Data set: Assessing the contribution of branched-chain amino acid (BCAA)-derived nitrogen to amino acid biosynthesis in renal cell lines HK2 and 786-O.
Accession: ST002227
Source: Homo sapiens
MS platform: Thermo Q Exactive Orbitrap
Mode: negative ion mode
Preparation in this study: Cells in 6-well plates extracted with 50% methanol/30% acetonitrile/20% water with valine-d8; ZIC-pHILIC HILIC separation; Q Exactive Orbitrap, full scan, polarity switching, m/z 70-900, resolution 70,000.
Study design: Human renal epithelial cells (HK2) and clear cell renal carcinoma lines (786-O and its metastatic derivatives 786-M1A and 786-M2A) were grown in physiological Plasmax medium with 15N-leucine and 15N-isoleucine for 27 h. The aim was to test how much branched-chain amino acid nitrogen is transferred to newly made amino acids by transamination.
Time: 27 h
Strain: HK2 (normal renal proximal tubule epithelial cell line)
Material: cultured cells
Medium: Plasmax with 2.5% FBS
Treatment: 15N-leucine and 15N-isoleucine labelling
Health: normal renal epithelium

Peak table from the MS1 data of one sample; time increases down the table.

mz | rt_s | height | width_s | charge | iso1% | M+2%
167.851 | 1036 | 3.5e5 | 137 | - | - | -
96.988 | 1036 | 3.1e5 | 4 | - | - | -
101.981 | 1036 | 2.3e5 | 28 | - | - | -
157.123 | 1037 | 1.0e6 | 109 | - | - | -
169.849 | 1037 | 4.8e5 | 135 | - | - | -
125.900 | 1037 | 2.4e5 | 6 | - | - | -
171.847 | 1037 | 1.5e5 | 124 | - | - | -
136.962 | 1037 | 1.5e5 | 10 | - | - | -
87.008 | 1037 | 1.4e5 | 194 | - | - | -
200.932 | 1037 | 1.0e5 | 10 | - | - | -
172.142 | 1037 | 7.0e4 | 215 | - | - | -
130.963 | 1037 | 6.3e4 | 8 | - | - | -
98.024 | 1038 | 2.7e5 | 54 | - | - | -
118.951 | 1038 | 2.2e5 | 13 | - | - | -
140.965 | 1038 | 2.1e5 | 9 | - | - | -
182.931 | 1038 | 6.4e4 | 5 | - | - | -
105.936 | 1040 | 9.3e5 | 166 | - | - | -
129.092 | 1040 | 5.3e5 | 56 | - | - | -
158.943 | 1040 | 4.4e5 | 16 | - | - | -
107.934 | 1040 | 4.2e5 | 165 | - | - | -
180.959 | 1040 | 3.1e5 | 13 | - | - | -
134.985 | 1040 | 1.6e5 | 14 | - | - | -
100.991 | 1040 | 1.1e5 | 4 | - | - | -
180.951 | 1040 | 8.7e4 | 10 | - | - | -
196.935 | 1041 | 3.3e5 | 11 | - | - | -
162.951 | 1041 | 3.1e5 | 6 | - | - | -
246.929 | 1041 | 2.5e5 | 8 | - | - | -
85.986 | 1041 | 1.1e5 | 8 | - | - | -
224.915 | 1042 | 5.8e5 | 18 | - | - | -
264.907 | 1042 | 3.7e5 | 23 | - | - | -
330.879 | 1042 | 2.9e5 | 15 | - | - | -
100.995 | 1042 | 2.5e5 | 10 | - | - | -
200.957 | 1042 | 2.5e5 | 10 | - | - | -
266.928 | 1042 | 2.2e5 | 14 | - | - | -
80.965 | 1042 | 2.0e5 | 220 | - | - | -
306.896 | 1042 | 2.0e5 | 8 | - | - | -
354.924 | 1042 | 1.7e5 | 18 | - | - | -
332.900 | 1042 | 6.1e4 | 5 | - | - | -
434.842 | 1043 | 7.3e5 | 16 | - | - | -
228.895 | 1043 | 3.6e5 | 6 | - | - | -
